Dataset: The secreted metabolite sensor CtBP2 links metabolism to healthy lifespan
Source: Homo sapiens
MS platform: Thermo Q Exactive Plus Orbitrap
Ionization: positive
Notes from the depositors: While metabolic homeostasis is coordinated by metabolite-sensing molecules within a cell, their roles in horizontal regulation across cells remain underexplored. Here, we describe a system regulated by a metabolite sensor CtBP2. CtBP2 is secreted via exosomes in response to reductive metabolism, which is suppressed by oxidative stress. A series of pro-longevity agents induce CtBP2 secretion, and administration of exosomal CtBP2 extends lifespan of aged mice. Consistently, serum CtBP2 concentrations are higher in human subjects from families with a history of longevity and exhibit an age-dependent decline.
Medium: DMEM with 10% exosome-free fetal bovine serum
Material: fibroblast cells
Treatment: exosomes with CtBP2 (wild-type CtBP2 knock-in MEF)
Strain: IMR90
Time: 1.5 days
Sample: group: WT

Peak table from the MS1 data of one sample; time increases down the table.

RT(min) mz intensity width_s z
8.94 132.958 3.6e4 3 -
8.94 121.065 2.9e4 2 -
8.94 573.724 2.3e4 3 2
8.94 370.185 1.8e4 3 -
8.94 382.185 1.3e4 5 -
8.94 181.817 1.3e4 4 -
8.94 175.108 2.5e4 4 -
8.94 137.059 1.5e4 4 -
8.94 168.102 1.2e4 4 -
8.95 116.070 1.3e5 8 -
8.95 164.984 2.4e4 19 -
8.95 220.037 1.4e4 3 -
8.96 74.060 2.6e4 16 -
8.96 90.055 2.0e4 18 -
8.96 366.201 1.8e4 4 1
8.96 182.092 1.5e4 4 -
8.96 347.126 1.5e4 6 -
8.96 181.029 1.2e4 13 -
8.96 373.207 1.2e4 6 -
8.98 130.050 4.0e4 7 -
8.98 363.187 3.1e4 4 1
8.98 69.113 2.5e4 4 -
8.98 306.093 1.4e4 5 -
8.99 189.123 6.5e4 4 1
9.00 357.606 1.3e4 4 2
9.01 141.091 1.4e4 6 -
9.01 361.171 1.4e4 7 1
9.02 137.046 9.5e4 4 1
9.02 401.214 1.4e4 5 1
9.02 268.115 1.4e4 3 -
9.04 69.113 4.0e4 10 -
9.05 406.182 1.8e4 10 1
9.05 382.197 1.7e4 4 1
9.06 659.985 8.2e4 3 1
9.07 168.979 3.1e4 11 -
9.07 371.112 1.4e4 8 2
9.07 113.060 1.4e4 19 -
9.07 218.139 1.4e4 11 -
9.07 157.086 1.2e4 12 1
9.08 198.065 3.3e4 4 2
9.08 77.023 1.6e4 15 -
9.08 111.011 1.4e4 11 -
9.09 371.604 1.4e4 5 2
9.09 377.202 1.3e4 5 -
9.11 118.086 1.4e5 3 -
9.12 116.034 1.3e4 2 -
9.13 141.091 1.6e4 5 -
9.13 119.016 1.5e4 4 -
9.13 369.132 1.3e4 3 1
9.14 88.039 9.5e4 2 -
9.14 74.024 7.0e4 2 -
9.15 158.117 2.4e4 12 1
9.17 130.611 2.8e4 2 -
9.17 137.616 2.6e4 2 -
9.18 322.149 1.2e4 4 -
9.19 405.209 8.2e4 4 1
9.19 667.086 2.7e4 5 1
9.19 450.269 2.4e4 4 1
9.19 130.610 2.1e4 3 -
9.19 137.616 2.0e4 3 -
9.19 89.043 1.7e4 4 -
9.19 141.091 1.4e4 4 -
9.20 365.112 1.8e4 5 -
9.20 393.161 1.7e4 4 -
9.20 622.048 1.4e4 4 -
9.20 214.553 5.9e4 4 2
9.21 215.049 3.2e4 4 2
9.21 407.177 2.5e4 5 1
9.22 191.102 2.7e4 4 -
9.23 276.119 1.6e4 8 1
9.25 164.055 1.0e5 4 1
9.25 447.141 8.3e4 5 2
9.26 320.090 1.4e4 5 1
9.27 405.198 1.9e4 4 1
9.28 87.080 4.3e4 50 -
9.29 659.984 4.6e4 14 -
9.30 454.182 8.9e4 4 1
9.31 167.013 3.4e4 38 -
9.31 430.229 1.3e4 5 1
9.32 466.264 6.8e4 5 1
9.32 130.050 3.3e4 19 -
9.32 141.091 1.5e4 8 1
9.33 167.056 3.4e4 6 -
9.33 111.011 1.4e4 21 -
9.33 168.049 2.7e4 6 -
9.36 118.086 1.3e5 5 -
9.36 168.979 3.5e4 21 -
9.36 215.128 2.0e4 40 -
9.36 136.953 1.6e4 12 -
9.37 113.060 1.3e4 5 -
9.37 362.155 1.3e4 7 -
9.39 418.630 1.4e5 4 2
9.39 141.091 1.5e4 6 -
9.39 423.172 2.6e4 5 1
9.39 99.044 1.3e4 23 -
9.41 435.208 4.1e4 4 1
9.42 69.113 4.3e4 16 -
9.42 468.164 2.8e4 4 2
9.42 239.073 1.4e4 4 2
9.42 218.139 1.4e4 21 -
9.43 115.075 1.4e4 40 -
9.44 118.086 1.4e5 5 -
9.44 132.065 9.9e4 2 -
9.45 157.086 1.4e4 20 -
9.45 437.187 2.1e4 5 1
9.46 271.564 1.7e4 5 2
9.48 347.217 1.6e4 4 1
9.49 753.085 6.3e4 5 1
9.49 263.123 4.1e4 4 1
9.50 86.060 4.0e4 4 1
9.50 449.224 3.7e4 5 1
9.50 450.183 2.2e4 4 1
9.50 279.570 1.7e4 5 2
9.51 118.086 1.3e5 15 -
9.51 183.051 4.6e4 4 1
9.51 184.044 3.7e4 4 1
9.51 313.106 2.9e4 4 1
9.51 249.155 1.4e4 21 1
9.52 476.143 1.9e4 5 2
9.52 141.091 1.4e4 6 1
9.53 69.113 3.3e4 3 -
9.53 364.098 1.3e4 4 -
9.53 113.060 1.3e4 20 -
9.55 182.081 7.0e4 2 1
9.55 181.987 3.5e4 23 -
9.56 150.969 1.2e5 24 -
9.58 132.958 3.0e4 7 -
9.58 472.240 2.2e4 4 -
9.58 326.056 1.2e4 4 -
9.59 84.043 4.8e4 3 -
9.59 295.291 3.9e4 4 -
9.59 84.042 1.8e4 2 -
9.60 309.078 7.7e4 5 -
9.60 275.567 4.6e4 4 -
9.60 334.042 3.3e4 7 -
9.60 173.091 2.2e4 3 -
9.60 179.047 1.9e4 4 -
9.60 269.567 1.8e4 3 -
9.60 318.073 1.7e4 7 -
9.60 306.075 1.7e4 5 -
9.60 76.895 1.2e4 4 -
9.61 339.054 8.4e4 5 1
9.61 84.044 7.5e4 3 -
9.61 278.134 4.0e4 8 -
9.61 246.144 3.2e4 11 -
9.61 68.127 2.9e4 3 -
9.61 311.089 1.9e4 5 -
9.61 306.504 1.2e4 5 -
9.62 484.116 5.4e4 5 1
9.62 298.569 4.2e4 5 -
9.62 130.050 3.6e4 5 -
9.62 766.699 3.0e4 3 2
9.62 76.769 3.0e4 5 -
9.62 177.031 2.8e4 4 -
9.62 130.049 2.3e4 6 -
9.62 307.660 2.1e4 5 -
9.62 320.125 1.4e4 5 -
9.63 295.294 6.2e4 3 -
9.63 319.592 5.6e4 5 -
9.63 310.106 3.3e4 5 -
9.63 179.048 1.6e4 2 -
9.63 262.083 1.4e4 3 -
9.63 242.562 1.4e4 5 -
9.63 295.766 1.3e4 5 -
9.64 309.580 2.6e4 5 -
9.64 319.062 1.7e4 4 -
9.65 294.111 2.4e4 6 -
9.65 263.106 2.1e4 7 -
9.65 767.698 1.4e4 4 -
9.65 613.660 1.2e4 5 -
9.65 307.145 4.4e4 3 -
9.65 84.044 4.0e4 3 -
9.65 275.567 2.0e4 2 -
9.65 233.132 1.4e4 7 -
9.65 326.056 1.3e4 2 -
9.66 262.139 4.8e4 10 -
9.66 315.080 3.8e4 6 2
9.68 216.170 1.3e4 14 -
9.69 248.160 2.4e4 21 1
9.70 205.082 3.0e4 4 1
9.70 495.281 1.4e4 4 1
9.71 232.165 3.1e4 22 1
9.71 622.049 1.2e4 25 -
9.72 219.097 2.3e4 4 1
9.72 141.091 1.3e4 5 -
9.73 113.060 1.2e4 12 -
9.74 164.055 1.3e5 4 1
9.78 527.244 1.8e4 4 1
9.81 494.209 2.5e4 5 1
9.82 87.080 3.6e4 16 1
9.82 233.113 2.2e4 4 1
9.82 180.069 1.4e4 4 -
9.83 77.023 1.6e4 44 -
9.84 141.091 1.4e4 4 -
9.88 69.113 4.6e4 26 -
9.88 301.170 1.4e4 4 2
9.88 644.010 1.2e4 42 -
9.92 314.103 5.9e4 4 2
9.93 157.086 1.7e4 46 1
9.94 235.092 3.2e4 5 1
9.94 141.091 1.6e4 15 -
9.95 215.128 2.0e4 46 -
9.97 531.185 2.6e4 5 1
9.97 221.092 1.9e4 4 1
9.98 166.086 1.2e4 2 -
9.99 303.150 5.9e4 4 2
9.99 113.060 1.4e4 11 -
10.00 605.293 1.7e4 4 1
10.00 218.138 1.6e4 45 -
10.01 118.086 1.3e5 9 -
10.02 221.077 8.9e4 5 1
10.02 132.958 1.9e4 7 -
10.03 249.155 1.4e4 27 -
10.04 284.099 1.3e5 4 1
10.04 248.087 8.1e4 4 1
10.04 249.108 7.4e4 4 1
10.04 566.318 2.5e4 4 1
10.05 194.048 1.1e5 5 1
10.05 111.011 1.4e4 47 -
10.07 321.639 1.3e4 6 2
10.07 169.086 1.2e4 6 -
10.08 281.113 2.0e4 4 1
10.09 120.065 1.5e4 4 -
10.09 642.272 1.3e4 5 1
10.10 238.092 1.2e5 5 1
10.12 251.069 7.1e4 5 1
10.12 194.117 2.3e4 50 -
10.12 120.065 1.9e4 5 -
10.12 141.091 1.2e4 3 -
10.14 101.060 1.4e4 50 -
10.15 141.091 1.4e4 8 -
10.16 116.070 3.7e4 3 -
10.16 137.029 2.3e4 4 -
10.16 76.039 1.3e4 6 -
10.16 156.042 1.4e4 2 -
10.19 69.113 4.4e4 5 -
10.19 262.103 2.0e4 5 1
10.19 99.044 1.2e4 35 -
10.21 252.107 7.2e4 4 1
10.21 132.958 2.1e4 5 -
10.22 118.086 1.3e5 10 -
10.22 481.211 2.2e4 5 1
10.22 241.109 1.5e4 6 2
10.23 87.080 3.7e4 14 -
10.24 234.067 2.2e4 5 2
10.25 180.979 1.3e4 23 -
10.25 222.170 1.2e4 48 -
10.26 168.979 4.4e4 11 -
10.26 136.953 1.7e4 12 -
10.26 170.980 1.3e4 12 -
10.28 263.087 6.6e4 5 1
10.28 295.128 2.8e4 4 1
10.29 141.091 1.4e4 6 1
10.30 323.144 4.8e4 4 1
10.30 249.071 4.2e4 5 1
10.30 262.103 1.7e4 5 1
10.30 248.087 1.5e4 5 -
10.31 375.114 2.3e4 5 1
10.32 118.086 1.3e5 5 -
10.32 182.081 1.7e4 2 -
10.33 87.080 3.8e4 5 -
10.34 221.092 4.0e4 5 1
10.34 288.064 3.6e4 6 1
10.35 113.060 1.3e4 30 -
10.36 312.128 1.7e4 4 -
10.38 115.075 1.4e4 48 -
10.40 87.080 3.8e4 14 -
10.40 164.984 3.4e4 14 -
10.40 182.995 1.3e4 11 -
10.41 249.155 1.3e4 16 1
10.44 395.130 2.6e4 5 2
10.44 748.296 2.1e4 4 1
10.44 312.090 1.6e4 5 -
10.44 84.042 1.6e4 3 -
10.45 132.958 3.7e4 7 -
10.45 76.021 3.7e4 4 -
10.45 162.022 2.1e4 3 -
10.45 346.046 2.0e4 5 -
10.45 142.032 1.7e4 2 -
10.45 330.072 1.6e4 6 -
10.45 162.019 1.3e4 4 -
10.46 320.662 6.0e4 3 -
10.46 84.044 4.6e4 4 1
10.46 76.022 1.8e4 3 -
10.46 308.671 1.7e4 5 -
10.46 173.091 1.2e4 3 -
10.46 130.049 1.2e4 5 -
10.47 179.048 7.3e4 5 -
10.47 296.242 5.7e4 3 -
10.47 76.021 4.9e4 4 -
10.47 340.080 2.9e4 5 -
10.47 292.114 2.8e4 5 -
10.47 84.043 2.7e4 4 1
10.47 76.020 2.5e4 5 -
10.47 311.083 2.2e4 4 -
10.47 130.050 2.1e4 3 -
10.47 291.064 1.4e4 4 -
10.48 320.665 4.7e4 4 -
10.48 246.144 4.4e4 11 -
10.48 233.059 4.1e4 5 -
10.48 68.351 2.6e4 4 -
10.48 84.043 2.2e4 6 1
10.48 324.085 2.2e4 8 -
10.48 149.002 2.1e4 8 -
10.48 77.021 1.9e4 5 -
10.48 245.059 1.3e4 5 -
10.48 61.028 7.7e4 2 -
10.48 84.044 4.6e4 4 1
10.48 583.202 2.1e4 6 -
10.48 260.124 1.2e4 5 -
10.49 308.103 6.7e4 3 1
10.49 262.139 4.7e4 15 1
10.49 278.134 3.8e4 8 -
10.49 263.106 2.1e4 8 -
10.49 216.170 2.0e4 16 -
10.49 570.189 1.7e4 5 -
10.49 264.155 1.2e4 8 -
10.50 164.091 4.2e4 4 -
10.50 294.111 3.0e4 5 -
10.50 296.245 2.1e4 4 -
10.50 280.132 1.5e4 5 -
10.51 248.160 4.9e4 13 -
10.51 290.098 1.6e4 5 -
10.52 233.131 1.5e4 9 -
10.53 118.086 1.3e5 18 -
10.54 147.076 1.0e5 2 -
10.54 116.070 9.0e4 2 -
10.54 308.108 7.6e4 6 -
10.54 120.065 5.0e4 2 -
10.54 90.055 2.5e4 3 -
10.54 182.081 2.0e4 2 1
10.54 76.039 2.0e4 3 -
10.54 232.165 4.0e4 19 -
10.54 249.155 1.3e4 27 -
10.55 141.091 1.4e4 5 -
10.56 322.106 1.4e4 6 -
10.59 141.091 1.4e4 2 -
10.61 335.096 1.4e4 4 2
10.62 344.090 3.8e4 6 1
10.64 113.060 1.3e4 2 -
10.65 118.086 1.3e5 3 -
10.65 166.986 1.2e4 24 -
10.66 304.150 1.3e4 5 1
10.67 99.044 1.3e4 23 -
10.67 195.069 6.8e4 5 2
10.68 350.101 1.8e4 5 1
10.69 118.086 1.3e5 7 -
10.69 483.151 2.8e4 6 2
10.70 65.060 1.0e5 3 -
10.70 113.060 1.3e4 6 -
10.73 343.093 7.2e4 6 2
10.73 141.091 1.5e4 4 -
10.74 65.060 1.2e5 40 -
10.75 87.080 4.1e4 11 1
10.76 268.102 1.4e5 5 1
10.76 364.117 2.0e4 5 1
10.76 456.634 1.9e4 5 2
10.76 206.102 1.4e4 5 -
10.80 309.129 1.3e5 5 1
10.80 659.984 6.0e4 23 -
10.82 141.091 1.4e4 9 -
10.85 203.102 1.3e4 5 -
10.86 378.132 4.5e4 5 1
10.86 178.107 1.4e4 6 1
10.88 323.144 3.2e4 6 1
10.89 379.127 5.1e4 5 1
10.90 364.117 3.7e4 5 1
10.91 366.132 3.9e4 5 1
10.92 118.086 1.3e5 8 -
10.92 113.060 1.4e4 21 -
10.93 392.111 9.0e4 5 1
10.93 320.108 1.7e4 5 1
10.95 170.980 1.4e4 4 -
10.95 306.093 1.3e4 6 -
10.95 141.091 1.3e4 2 -
10.96 388.109 1.2e5 5 2
10.97 294.154 4.2e4 5 1
10.97 478.697 1.4e4 6 2
10.99 204.086 3.0e4 5 1
10.99 298.113 1.9e4 5 -
10.99 141.091 1.4e4 9 -
10.99 132.958 3.0e4 4 -
10.99 152.969 1.2e4 7 -
11.01 134.027 1.2e5 2 -
11.02 380.148 2.3e4 6 1
11.02 358.776 2.1e4 5 -
11.03 537.661 5.6e4 5 2
11.03 463.198 1.3e4 5 2
11.05 280.139 1.4e4 5 -
11.05 237.054 2.0e4 6 1
11.08 88.022 1.2e5 5 1
11.08 135.030 8.5e4 5 -
11.08 135.026 1.5e4 5 -
11.09 168.979 5.4e4 16 -
11.09 132.958 2.5e4 7 -
11.11 88.112 3.5e4 292 -
11.11 504.179 2.1e4 6 1
11.11 134.030 1.3e4 5 -
11.11 118.086 1.2e5 12 -
11.12 104.071 2.6e4 10 -
